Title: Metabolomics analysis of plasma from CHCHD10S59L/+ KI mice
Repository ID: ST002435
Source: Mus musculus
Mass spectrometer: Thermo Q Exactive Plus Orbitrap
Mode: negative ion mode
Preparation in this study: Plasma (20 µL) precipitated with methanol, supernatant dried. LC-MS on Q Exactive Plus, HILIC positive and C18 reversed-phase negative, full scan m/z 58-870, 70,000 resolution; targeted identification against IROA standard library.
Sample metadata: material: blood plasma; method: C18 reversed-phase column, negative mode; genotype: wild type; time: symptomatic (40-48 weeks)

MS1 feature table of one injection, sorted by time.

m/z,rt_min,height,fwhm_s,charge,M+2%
335.102,10.92,2.2e5,4,-,-
241.108,10.93,8.1e5,6,-,-
193.086,10.93,4.4e5,4,-,-
540.366,10.93,4.3e5,4,1,-
425.219,10.93,2.4e5,6,-,-
327.088,10.93,2.1e5,3,-,-
401.092,10.93,2.1e5,4,-,-
447.098,10.93,6.1e5,4,-,-
245.049,10.93,5.7e5,8,1,-
463.063,10.93,2.6e5,5,-,-
373.093,10.94,6.1e5,4,1,-
395.075,10.94,4.5e5,4,1,-
577.248,10.94,3.6e5,3,-,-
372.063,10.94,3.6e5,4,-,-
333.105,10.94,9.2e5,4,-,-
349.003,10.94,4.5e5,10,-,-
177.973,10.94,3.7e5,4,-,-
581.393,10.94,3.0e5,2,1,-
626.312,10.94,2.7e5,4,-,-
301.094,10.94,2.5e5,4,-,-
645.235,10.94,2.0e5,2,-,-
487.278,10.95,6.0e5,2,1,-
213.113,10.95,5.7e5,4,1,-
300.135,10.95,4.8e5,4,-,-
177.091,10.95,3.8e5,3,-,-
195.102,10.95,3.8e5,3,-,-
326.129,10.95,3.2e5,4,1,-
383.053,10.95,2.5e5,3,-,-
515.086,10.95,2.1e5,5,-,-
263.090,10.95,2.0e5,4,-,-
465.270,10.95,2.0e5,3,-,-
508.301,10.95,1.0e6,2,1,-
264.158,10.95,8.9e5,3,-,-
372.135,10.95,7.0e5,3,1,-
576.289,10.95,4.8e5,3,1,-
228.160,10.95,4.6e5,4,1,-
225.150,10.95,3.7e5,4,1,-
314.123,10.95,3.0e5,4,-,-
118.926,10.95,3.0e5,1,-,-
319.153,10.95,2.8e5,4,-,-
